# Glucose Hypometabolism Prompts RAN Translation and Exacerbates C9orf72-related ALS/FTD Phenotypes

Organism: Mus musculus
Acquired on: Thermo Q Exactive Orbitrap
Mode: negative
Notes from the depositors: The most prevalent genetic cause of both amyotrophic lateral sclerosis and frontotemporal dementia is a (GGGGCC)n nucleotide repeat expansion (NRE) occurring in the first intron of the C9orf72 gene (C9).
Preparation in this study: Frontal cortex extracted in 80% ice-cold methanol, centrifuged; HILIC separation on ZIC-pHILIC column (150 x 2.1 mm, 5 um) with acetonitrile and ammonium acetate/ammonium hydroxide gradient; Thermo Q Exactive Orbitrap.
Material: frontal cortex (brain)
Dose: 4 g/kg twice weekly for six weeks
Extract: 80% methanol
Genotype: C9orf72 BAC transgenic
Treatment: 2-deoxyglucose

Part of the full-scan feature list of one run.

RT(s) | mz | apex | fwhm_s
481 | 313.114 | 1.7e5 | 16
481 | 126.998 | 1.6e5 | 8
481 | 177.957 | 1.0e5 | 16
481 | 187.001 | 7.3e4 | 11
481 | 172.031 | 6.4e4 | 14
482 | 321.099 | 2.3e5 | 17
482 | 262.989 | 8.7e4 | 8
482 | 271.975 | 8.1e4 | 20
482 | 348.952 | 6.3e4 | 8
482 | 290.990 | 5.4e4 | 12
482 | 486.181 | 2.7e4 | 10
484 | 366.963 | 1.3e5 | 11
484 | 385.025 | 5.9e4 | 19
484 | 232.924 | 4.2e4 | 17
485 | 89.034 | 1.4e5 | 18
485 | 227.999 | 1.2e5 | 30
485 | 208.934 | 8.9e4 | 17
485 | 228.009 | 6.2e4 | 22
485 | 154.087 | 4.6e4 | 11
486 | 259.059 | 3.5e5 | 19
486 | 89.003 | 3.0e5 | 6
486 | 217.035 | 1.6e5 | 13
486 | 479.206 | 1.4e5 | 17
486 | 640.216 | 6.0e4 | 11
486 | 256.059 | 5.5e4 | 18
486 | 539.240 | 5.2e4 | 12
486 | 364.087 | 4.8e4 | 17
486 | 194.993 | 3.6e4 | 10
486 | 194.905 | 3.5e4 | 12
486 | 439.084 | 3.5e4 | 8
487 | 283.034 | 2.7e5 | 11
487 | 129.030 | 1.6e5 | 11
487 | 89.115 | 9.9e4 | 4
487 | 337.088 | 9.5e4 | 10
487 | 283.042 | 4.8e4 | 16
487 | 143.021 | 4.3e4 | 35
487 | 210.931 | 4.3e4 | 14
487 | 157.014 | 4.1e4 | 4
487 | 256.095 | 3.9e4 | 12
487 | 110.036 | 3.0e4 | 12
488 | 115.003 | 1.8e5 | 16
488 | 558.213 | 1.4e5 | 10
488 | 127.040 | 1.1e5 | 38
488 | 285.030 | 9.7e4 | 10
488 | 419.187 | 5.3e4 | 16
488 | 405.033 | 3.9e4 | 6
488 | 155.057 | 3.3e4 | 7
488 | 165.040 | 2.9e4 | 10
488 | 575.134 | 2.8e4 | 13
488 | 206.075 | 2.6e4 | 10
490 | 611.272 | 2.6e5 | 10
490 | 417.146 | 2.5e5 | 14
490 | 122.025 | 1.9e5 | 30
490 | 551.251 | 1.6e5 | 8
490 | 234.033 | 1.1e5 | 25
490 | 693.275 | 6.7e4 | 11
490 | 493.132 | 6.2e4 | 16
490 | 465.133 | 6.2e4 | 10
490 | 294.993 | 4.9e4 | 12
490 | 307.078 | 4.6e4 | 11
490 | 372.116 | 4.5e4 | 17
490 | 287.081 | 3.9e4 | 10
490 | 633.254 | 3.8e4 | 10
490 | 196.010 | 3.3e4 | 11
490 | 138.031 | 3.0e4 | 16
490 | 248.034 | 2.7e4 | 7
491 | 151.040 | 1.3e5 | 21
491 | 127.003 | 8.1e4 | 137
491 | 327.056 | 6.3e4 | 14
491 | 357.125 | 5.8e4 | 14
491 | 467.149 | 5.8e4 | 11
491 | 185.056 | 4.4e4 | 25
491 | 157.025 | 4.1e4 | 21
491 | 381.030 | 2.7e4 | 8
491 | 192.066 | 2.6e4 | 13
491 | 139.999 | 2.5e4 | 13
491 | 242.966 | 2.5e4 | 7
492 | 249.078 | 8.8e4 | 11
492 | 235.039 | 5.2e4 | 7
492 | 335.122 | 3.9e4 | 8
492 | 139.040 | 3.9e4 | 15
492 | 174.954 | 3.8e4 | 14
492 | 119.039 | 3.3e4 | 10
492 | 433.120 | 3.1e4 | 12
492 | 209.989 | 2.7e4 | 17
492 | 179.045 | 2.7e4 | 15
493 | 347.025 | 1.2e5 | 19
493 | 383.046 | 8.8e4 | 25
493 | 493.212 | 7.0e4 | 7
493 | 142.964 | 6.0e4 | 12
493 | 161.009 | 4.2e4 | 28
493 | 127.051 | 3.9e4 | 63
493 | 250.056 | 3.5e4 | 12
493 | 297.092 | 2.7e4 | 10
493 | 251.040 | 2.6e4 | 15
493 | 388.037 | 2.5e4 | 6
494 | 210.983 | 1.2e5 | 22
494 | 196.072 | 7.0e4 | 10
494 | 158.959 | 6.6e4 | 11
494 | 83.014 | 5.1e4 | 74
494 | 409.109 | 5.1e4 | 8
494 | 240.969 | 4.3e4 | 24
494 | 364.052 | 4.1e4 | 21
494 | 276.118 | 4.0e4 | 13
494 | 371.110 | 3.4e4 | 5
494 | 135.050 | 3.3e4 | 15
496 | 208.985 | 3.4e5 | 29
496 | 427.155 | 1.6e5 | 7
496 | 218.006 | 1.2e5 | 177
496 | 174.012 | 9.3e4 | 28
496 | 171.102 | 7.0e4 | 131
496 | 499.149 | 6.8e4 | 14
496 | 159.030 | 5.4e4 | 24
496 | 233.041 | 3.1e4 | 12
496 | 173.045 | 3.0e4 | 57
496 | 159.077 | 2.8e4 | 7
496 | 126.056 | 2.5e4 | 18
497 | 211.082 | 1.5e5 | 10
497 | 365.036 | 7.0e4 | 21
497 | 383.136 | 5.3e4 | 11
497 | 383.119 | 3.8e4 | 11
497 | 287.007 | 3.3e4 | 7
497 | 163.025 | 3.3e4 | 18
497 | 112.012 | 3.0e4 | 8
497 | 355.123 | 2.6e4 | 7
497 | 115.051 | 2.6e4 | 16
498 | 308.081 | 2.5e5 | 13
498 | 145.062 | 1.2e5 | 4
498 | 133.014 | 1.1e5 | 6
498 | 375.115 | 8.6e4 | 17
498 | 686.141 | 8.4e4 | 12
498 | 125.900 | 7.9e4 | 22
498 | 132.030 | 5.6e4 | 15
498 | 220.996 | 4.9e4 | 67
498 | 187.038 | 4.8e4 | 10
498 | 343.053 | 4.7e4 | 16
498 | 308.996 | 3.8e4 | 10
498 | 326.110 | 3.5e4 | 8
498 | 192.958 | 2.7e4 | 19
498 | 119.000 | 2.7e4 | 35
498 | 252.145 | 2.5e4 | 11
499 | 376.100 | 9.3e4 | 8
499 | 322.114 | 6.6e4 | 11
499 | 88.012 | 2.6e4 | 49
501 | 304.035 | 2.8e5 | 10
501 | 303.059 | 2.5e5 | 12
501 | 404.164 | 2.2e5 | 10
501 | 89.047 | 2.2e5 | 12
501 | 325.042 | 1.6e5 | 13
501 | 332.132 | 8.7e4 | 13
501 | 344.029 | 7.1e4 | 11
501 | 147.066 | 6.2e4 | 13
501 | 171.020 | 4.9e4 | 17
501 | 303.000 | 3.8e4 | 12
501 | 139.051 | 3.3e4 | 123
501 | 213.026 | 3.2e4 | 35
501 | 198.090 | 2.9e4 | 6
501 | 243.123 | 2.9e4 | 10
502 | 152.023 | 3.4e5 | 12
502 | 128.039 | 1.1e5 | 12
502 | 357.089 | 8.6e4 | 12
502 | 345.141 | 5.0e4 | 10
502 | 128.043 | 4.7e4 | 10
502 | 304.055 | 4.0e4 | 10
502 | 175.061 | 3.4e4 | 29
502 | 291.156 | 3.3e4 | 7
502 | 189.088 | 3.0e4 | 23
502 | 163.003 | 3.0e4 | 21
502 | 224.023 | 2.7e4 | 20
502 | 242.966 | 2.5e4 | 18
503 | 319.078 | 2.9e5 | 11
503 | 174.992 | 1.9e5 | 93
503 | 108.020 | 8.6e4 | 15
503 | 176.056 | 5.6e4 | 11
503 | 292.041 | 4.9e4 | 11
503 | 141.022 | 3.5e4 | 17
503 | 113.055 | 3.0e4 | 51
503 | 185.045 | 2.7e4 | 22
503 | 119.069 | 2.6e4 | 39
504 | 210.038 | 2.1e5 | 12
504 | 129.032 | 1.0e5 | 10
504 | 279.059 | 9.1e4 | 9
504 | 150.976 | 6.8e4 | 15
504 | 286.024 | 5.6e4 | 7
504 | 257.078 | 4.8e4 | 7
504 | 155.009 | 3.8e4 | 4
504 | 150.018 | 3.7e4 | 23
504 | 303.997 | 2.6e4 | 10
505 | 111.020 | 3.3e5 | 84
505 | 169.017 | 2.7e5 | 9
505 | 476.196 | 9.5e4 | 10
505 | 376.090 | 3.6e4 | 6
505 | 321.051 | 3.5e4 | 9
505 | 99.045 | 3.5e4 | 22
505 | 239.140 | 3.4e4 | 66
505 | 368.027 | 3.3e4 | 9
505 | 551.240 | 2.9e4 | 12
505 | 309.015 | 2.6e4 | 13
507 | 489.178 | 4.4e4 | 11
507 | 379.977 | 3.5e4 | 12
